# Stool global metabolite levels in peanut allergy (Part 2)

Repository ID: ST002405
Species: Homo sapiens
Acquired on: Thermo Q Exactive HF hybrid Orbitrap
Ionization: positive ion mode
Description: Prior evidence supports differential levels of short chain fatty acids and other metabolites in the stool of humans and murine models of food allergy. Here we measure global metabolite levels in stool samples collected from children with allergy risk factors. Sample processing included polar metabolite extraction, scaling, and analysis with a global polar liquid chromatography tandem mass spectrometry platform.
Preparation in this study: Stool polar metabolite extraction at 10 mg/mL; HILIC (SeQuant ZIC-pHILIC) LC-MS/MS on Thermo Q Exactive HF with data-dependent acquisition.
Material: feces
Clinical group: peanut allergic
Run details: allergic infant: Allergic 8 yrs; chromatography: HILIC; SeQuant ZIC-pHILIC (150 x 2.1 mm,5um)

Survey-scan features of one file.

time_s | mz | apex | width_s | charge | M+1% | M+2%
632 | 303.1565 | 1.2e5 | 18 | - | - | -
632 | 207.0983 | 1.2e5 | 10 | - | - | -
632 | 260.1253 | 1.2e5 | 39 | - | - | -
634 | 346.1987 | 4.2e5 | 17 | 1 | 15 | -
634 | 342.1641 | 1.7e5 | 18 | - | - | -
634 | 187.0718 | 1.6e5 | 13 | - | - | -
634 | 220.1292 | 1.3e5 | 16 | - | - | -
634 | 159.0771 | 1.3e5 | 11 | - | - | -
636 | 213.0988 | 4.1e5 | 44 | - | - | -
636 | 231.1459 | 3.5e5 | 15 | - | - | -
636 | 187.1081 | 1.9e5 | 7 | - | - | -
636 | 201.1966 | 1.7e5 | 9 | - | - | -
636 | 160.0975 | 1.6e5 | 14 | - | - | -
636 | 146.9809 | 1.6e5 | 21 | - | - | -
638 | 204.1428 | 4.2e5 | 23 | - | - | -
638 | 247.1297 | 3.8e5 | 19 | - | - | -
639 | 86.0606 | 1.5e5 | 21 | - | - | -
641 | 187.1082 | 1.7e5 | 8 | - | - | -
641 | 252.1455 | 1.1e5 | 14 | - | - | -
642 | 178.0713 | 4.5e5 | 29 | - | - | -
642 | 144.9826 | 4.2e5 | 29 | - | - | -
642 | 174.0880 | 3.8e5 | 14 | - | - | -
642 | 252.1066 | 3.1e5 | 35 | 1 | 15 | -
642 | 218.6239 | 3.0e5 | 15 | 2 | 19 | -
642 | 173.0927 | 2.5e5 | 22 | - | - | -
642 | 209.6192 | 1.9e5 | 14 | - | - | -
642 | 201.1968 | 1.6e5 | 7 | - | - | -
643 | 250.1277 | 6.6e5 | 6 | - | - | -
643 | 202.1080 | 3.9e5 | 17 | - | - | -
643 | 252.1088 | 3.4e5 | 28 | 1 | 13 | -
643 | 263.0749 | 3.3e5 | 22 | - | - | -
643 | 436.2380 | 3.0e5 | 19 | 1 | 17 | -
643 | 89.1080 | 3.0e5 | 34 | - | - | -
643 | 233.1490 | 2.7e5 | 11 | 1 | 14 | -
643 | 209.6180 | 2.2e5 | 12 | - | - | -
643 | 220.1189 | 1.9e5 | 17 | - | - | -
643 | 263.1614 | 1.7e5 | 18 | - | - | -
643 | 274.1884 | 1.6e5 | 17 | - | - | -
643 | 161.0926 | 1.5e5 | 14 | - | - | -
643 | 292.1405 | 1.3e5 | 25 | - | - | -
643 | 252.1428 | 1.1e5 | 12 | - | - | -
643 | 105.0429 | 1.1e5 | 33 | - | - | -
645 | 277.1394 | 4.3e5 | 18 | 1 | 12 | -
645 | 436.2427 | 2.9e5 | 22 | 1 | 17 | -
645 | 233.1503 | 2.7e5 | 18 | 1 | 14 | -
645 | 128.0711 | 1.4e5 | 19 | - | - | -
645 | 225.1216 | 1.3e5 | 16 | - | - | -
646 | 202.1077 | 4.7e5 | 11 | - | - | -
646 | 274.0907 | 4.6e5 | 18 | 1 | 10 | -
646 | 133.0323 | 3.9e5 | 8 | - | - | -
646 | 273.1261 | 2.7e5 | 15 | - | - | -
646 | 148.0609 | 2.6e5 | 16 | - | - | -
646 | 244.0793 | 2.5e5 | 20 | - | - | -
646 | 274.1858 | 1.9e5 | 18 | - | - | -
646 | 263.1588 | 1.7e5 | 14 | - | - | -
646 | 208.0825 | 1.5e5 | 15 | - | - | -
646 | 286.1410 | 1.4e5 | 21 | - | - | -
647 | 250.1285 | 7.2e5 | 15 | 1 | 7 | -
647 | 135.1021 | 4.8e5 | 56 | - | - | -
647 | 263.0724 | 3.3e5 | 24 | - | - | -
647 | 190.0715 | 3.3e5 | 23 | - | - | -
647 | 233.1143 | 2.5e5 | 25 | - | - | -
647 | 305.0826 | 2.0e5 | 52 | - | - | -
647 | 347.0968 | 1.1e5 | 30 | - | - | -
649 | 308.1323 | 2.2e5 | 28 | - | - | -
649 | 128.0712 | 1.6e5 | 14 | - | - | -
650 | 133.0323 | 1.8e5 | 5 | - | - | -
650 | 147.0851 | 1.8e5 | 5 | - | - | -
652 | 259.0934 | 7.0e5 | 14 | - | - | -
652 | 120.0418 | 6.2e5 | 10 | 3 | 11 | -
652 | 120.0890 | 5.4e5 | 5 | - | - | -
652 | 250.1295 | 4.6e5 | 10 | 1 | 11 | -
652 | 204.1432 | 1.7e5 | 13 | - | - | -
652 | 293.1722 | 1.6e5 | 25 | - | - | -
652 | 208.0810 | 1.5e5 | 21 | - | - | -
652 | 201.1970 | 1.1e5 | 17 | - | - | -
652 | 166.0866 | 1.1e5 | 11 | - | - | -
653 | 202.0714 | 7.4e5 | 11 | 1 | 8 | -
653 | 246.1822 | 4.1e5 | 17 | 1 | 16 | -
653 | 266.1245 | 4.0e5 | 20 | - | - | -
653 | 348.1423 | 2.8e5 | 16 | 1 | 23 | -
653 | 308.1353 | 2.6e5 | 24 | - | - | -
653 | 214.0718 | 2.2e5 | 19 | - | - | -
653 | 305.0858 | 2.1e5 | 39 | - | - | -
653 | 264.1092 | 2.1e5 | 25 | - | - | -
653 | 373.1735 | 2.1e5 | 21 | - | - | -
653 | 348.1461 | 2.0e5 | 18 | 1 | 32 | -
653 | 286.1382 | 1.8e5 | 15 | - | - | -
653 | 293.1690 | 1.5e5 | 28 | - | - | -
653 | 263.1224 | 1.5e5 | 16 | - | - | -
653 | 105.0430 | 1.4e5 | 21 | - | - | -
653 | 199.1012 | 1.4e5 | 10 | - | - | -
653 | 119.7538 | 1.4e5 | 13 | - | - | -
653 | 300.1271 | 1.4e5 | 18 | - | - | -
653 | 120.3793 | 1.2e5 | 11 | - | - | -
653 | 172.0606 | 1.1e5 | 14 | - | - | -
654 | 259.0915 | 5.7e5 | 16 | - | - | -
654 | 246.1802 | 3.7e5 | 16 | 1 | 18 | -
654 | 244.0805 | 2.9e5 | 15 | - | - | -
654 | 373.1699 | 2.4e5 | 21 | - | - | -
